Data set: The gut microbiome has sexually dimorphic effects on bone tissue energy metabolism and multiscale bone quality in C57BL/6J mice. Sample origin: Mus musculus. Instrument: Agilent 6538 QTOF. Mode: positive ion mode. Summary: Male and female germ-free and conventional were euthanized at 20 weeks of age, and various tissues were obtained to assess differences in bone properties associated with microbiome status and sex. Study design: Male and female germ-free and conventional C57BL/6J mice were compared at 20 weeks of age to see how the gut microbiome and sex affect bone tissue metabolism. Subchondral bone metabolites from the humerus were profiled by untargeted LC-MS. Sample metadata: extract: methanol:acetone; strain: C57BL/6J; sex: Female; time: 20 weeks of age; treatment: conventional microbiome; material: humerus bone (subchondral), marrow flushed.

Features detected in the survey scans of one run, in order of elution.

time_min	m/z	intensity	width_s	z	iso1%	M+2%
16.53	193.972	1.2e3	14	-	-	-
16.55	141.953	2.4e3	8	-	-	-
16.55	276.886	9.5e2	15	-	-	-
16.57	138.097	4.5e3	11	-	-	-
16.57	102.127	1.6e3	27	-	-	-
16.57	193.923	1.4e3	20	-	-	-
16.57	250.174	9.7e2	10	-	-	-
16.60	158.976	2.8e3	15	-	-	-
16.62	137.102	2.0e3	5	-	-	-
16.64	217.103	4.1e3	27	-	-	-
16.64	149.042	1.4e3	11	-	-	-
16.64	132.099	1.2e3	11	-	-	-
16.64	134.988	1.1e3	15	-	-	-
16.66	127.020	9.6e2	5	-	-	-
16.66	369.345	8.9e2	16	-	-	-
16.69	162.916	1.4e3	11	-	-	-
16.71	141.957	2.7e3	7	-	-	-
16.71	134.891	1.8e3	31	-	-	-
16.71	160.176	1.5e3	14	-	-	-
16.71	123.007	9.9e2	29	-	-	-
16.71	224.909	9.0e2	10	-	-	-
16.73	137.106	1.9e3	14	-	-	-
16.73	297.164	1.1e3	18	-	-	-
16.73	178.024	1.1e3	10	-	-	-
16.76	116.992	1.6e3	23	-	-	-
16.76	128.948	1.3e3	11	-	-	-
16.76	220.880	1.2e3	15	-	-	-
16.76	117.931	1.1e3	11	-	-	-
16.78	425.210	1.5e3	44	-	-	-
16.78	114.088	1.0e3	12	-	-	-
16.80	110.974	1.5e3	19	-	-	-
16.82	204.884	1.5e3	30	-	-	-
16.82	126.997	1.3e3	12	-	-	-
16.82	296.882	9.6e2	14	-	-	-
16.85	114.951	2.5e3	35	-	-	-
16.85	285.271	2.4e3	30	-	-	-
16.85	126.965	1.3e3	10	-	-	-
16.85	126.062	1.1e3	22	-	-	-
16.87	183.976	1.1e3	10	-	-	-
16.91	123.054	2.3e3	90	-	-	-
16.91	168.946	1.6e3	11	-	-	-
16.91	246.906	1.5e3	15	-	-	-
16.91	132.899	1.4e3	45	-	-	-
16.94	245.095	1.5e3	63	-	-	-
16.94	130.155	1.4e3	33	-	-	-
16.96	134.887	1.6e3	11	-	-	-
16.98	220.932	2.5e3	41	-	-	-
16.98	174.874	1.3e3	22	-	-	-
16.98	295.188	1.3e3	22	-	-	-
17.00	133.924	2.0e3	98	-	-	-
17.00	240.958	2.0e3	12	-	-	-
17.00	139.002	1.6e3	20	-	-	-
17.00	178.024	1.4e3	34	-	-	-
17.03	126.124	2.4e3	296	-	-	-
17.03	158.972	2.0e3	16	-	-	-
17.03	161.977	1.8e3	44	-	-	-
17.03	100.085	1.1e3	14	-	-	-
17.05	269.129	1.0e3	15	-	-	-
17.07	217.097	4.1e3	11	-	-	-
17.07	297.164	1.6e3	20	-	-	-
17.10	168.933	3.9e3	150	-	-	-
17.10	285.276	2.7e3	59	-	-	-
17.10	381.291	1.6e3	20	-	-	-
17.10	132.099	1.5e3	26	-	-	-
17.12	141.957	3.4e3	8	-	-	-
17.12	137.102	1.8e3	22	-	-	-
17.12	215.119	1.5e3	93	-	-	-
17.12	160.176	1.5e3	29	-	-	-
17.12	183.971	1.3e3	19	-	-	-
17.12	110.067	1.2e3	12	-	-	-
17.14	117.931	1.7e3	11	-	-	-
17.16	158.976	2.5e3	19	-	-	-
17.16	137.106	1.6e3	18	-	-	-
17.16	126.965	1.4e3	11	-	-	-
17.16	140.919	1.3e3	23	-	-	-
17.16	110.970	1.1e3	18	-	-	-
17.16	266.954	8.7e2	16	-	-	-
17.19	100.928	3.2e3	46	-	-	-
17.19	100.939	2.2e3	8	-	-	-
17.19	102.127	1.3e3	14	-	-	-
17.21	148.906	1.7e3	89	-	-	-
17.21	267.113	1.4e3	22	-	-	-
17.21	140.981	1.1e3	11	-	-	-
17.23	110.945	2.0e3	11	-	-	-
17.23	243.936	1.2e3	27	-	-	-
17.25	105.940	1.8e3	18	-	-	-
17.25	296.888	1.2e3	14	-	-	-
17.25	277.210	1.1e3	12	-	-	-
17.28	161.981	2.1e3	14	-	-	-
17.28	100.074	1.8e3	20	-	-	-
17.28	195.909	1.5e3	12	-	-	-
17.28	150.123	1.2e3	12	-	-	-
17.30	305.154	1.7e3	63	-	-	-
17.32	220.880	1.4e3	38	-	-	-
17.32	110.056	1.2e3	12	-	-	-
17.35	240.953	1.8e3	48	-	-	-
17.35	174.874	1.7e3	79	-	-	-
17.35	110.956	1.1e3	5	-	-	-
17.37	114.955	2.2e3	18	-	-	-
17.39	353.263	3.0e3	75	-	-	-
17.39	130.155	1.7e3	15	-	-	-
17.41	162.916	1.1e3	8	-	-	-
17.41	158.959	1.1e3	11	-	-	-
17.41	295.188	9.2e2	10	-	-	-
17.44	106.047	2.2e3	394	-	-	-
17.44	120.949	1.8e3	53	-	-	-
17.44	123.135	9.7e2	23	-	-	-
17.46	137.106	1.6e3	18	-	-	-
17.48	120.968	4.2e3	33	-	-	-
17.48	158.976	2.5e3	41	-	-	-
17.48	140.915	1.6e3	12	-	-	-
17.48	231.249	1.5e3	25	-	-	-
17.48	102.127	1.4e3	10	-	-	-
17.53	102.937	2.1e3	30	-	-	-
17.53	215.083	1.5e3	15	-	-	-
17.53	138.961	1.2e3	20	-	-	-
17.55	161.981	1.9e3	31	-	-	-
17.57	217.103	3.6e3	5	-	-	-
17.57	160.176	1.2e3	10	-	-	-
17.57	288.918	1.2e3	8	-	-	-
17.57	205.905	1.1e3	10	-	-	-
17.60	126.997	1.4e3	49	-	-	-
17.60	246.900	1.2e3	11	-	-	-
17.60	266.954	1.0e3	16	-	-	-
17.62	226.948	2.4e3	50	-	-	-
17.62	301.134	1.6e3	57	-	-	-
17.62	100.074	1.6e3	10	-	-	-
17.66	158.972	2.3e3	34	-	-	-
17.66	110.970	1.1e3	12	-	-	-
17.71	173.076	1.2e3	15	-	-	-
17.73	183.971	1.7e3	11	-	-	-
17.73	132.099	1.1e3	11	-	-	-
17.75	193.923	2.8e3	49	-	-	-
17.75	120.949	1.7e3	52	-	-	-
17.75	128.960	1.6e3	15	-	-	-
17.75	130.155	1.4e3	18	-	-	-
17.75	134.988	1.3e3	14	-	-	-
17.75	135.001	1.3e3	11	-	-	-
17.75	150.929	9.8e2	11	-	-	-
17.78	220.932	2.3e3	54	-	-	-
17.78	111.011	1.6e3	15	-	-	-
17.80	110.067	1.5e3	10	-	-	-
17.80	160.176	9.1e2	16	-	-	-
17.82	245.095	1.6e3	44	-	-	-
17.82	215.119	1.5e3	5	-	-	-
17.84	99.998	2.4e3	244	-	-	-
17.84	204.884	1.8e3	29	-	-	-
17.87	126.965	1.7e3	16	-	-	-
17.87	296.888	1.4e3	11	-	-	-
17.89	158.972	2.6e3	15	-	-	-
17.89	105.940	1.7e3	20	-	-	-
17.91	285.276	2.6e3	33	-	-	-
17.91	193.972	1.9e3	76	-	-	-
17.91	195.909	1.6e3	40	-	-	-
17.94	108.957	3.4e3	44	-	-	-
17.94	138.097	2.8e3	31	-	-	-
17.94	133.004	1.8e3	14	-	-	-
17.94	105.008	1.6e3	76	-	-	-
17.94	108.077	1.5e3	38	-	-	-
17.96	217.103	3.4e3	14	-	-	-
17.96	158.959	1.8e3	30	-	-	-
17.96	113.939	1.4e3	25	-	-	-
17.96	149.042	1.2e3	22	-	-	-
17.98	369.345	1.2e3	10	-	-	-
18.00	146.077	1.7e3	40	-	-	-
18.00	112.987	1.3e3	7	-	-	-
18.03	276.886	1.3e3	11	-	-	-
18.05	110.956	1.6e3	11	-	-	-
18.05	150.912	1.3e3	14	-	-	-
18.07	137.962	3.4e3	69	-	-	-
18.07	226.901	2.8e3	187	-	-	-
18.09	150.929	1.5e3	14	-	-	-
18.12	240.953	1.6e3	10	-	-	-
18.14	161.977	2.3e3	90	-	-	-
18.14	243.936	1.7e3	54	-	-	-
18.14	236.851	1.2e3	14	-	-	-
18.14	132.099	1.1e3	16	-	-	-
18.16	244.915	3.6e3	270	-	-	-
18.16	102.951	2.0e3	89	-	-	-
18.16	178.024	1.9e3	132	-	-	-
18.16	305.239	1.5e3	10	-	-	-
18.19	147.028	4.0e3	178	-	-	-
18.21	102.937	2.5e3	8	-	-	-
18.23	1221.976	2.2e3	263	-	-	-
18.23	114.914	1.3e3	18	-	-	-
18.25	239.234	1.4e3	10	-	-	-
18.25	177.950	1.2e3	12	-	-	-
18.28	142.945	2.6e3	99	-	-	-
18.28	158.959	1.8e3	7	-	-	-
18.28	111.943	1.8e3	23	-	-	-
18.28	305.148	1.4e3	14	-	-	-
18.30	158.972	2.5e3	7	-	-	-
18.30	215.119	1.5e3	7	-	-	-
18.30	100.074	1.4e3	35	-	-	-
18.32	217.103	5.1e3	14	-	-	-
18.32	204.884	1.7e3	11	-	-	-
18.32	150.123	1.1e3	7	-	-	-
18.34	240.953	1.8e3	14	-	-	-
18.34	297.164	1.3e3	19	-	-	-
18.37	245.095	2.0e3	19	-	-	-
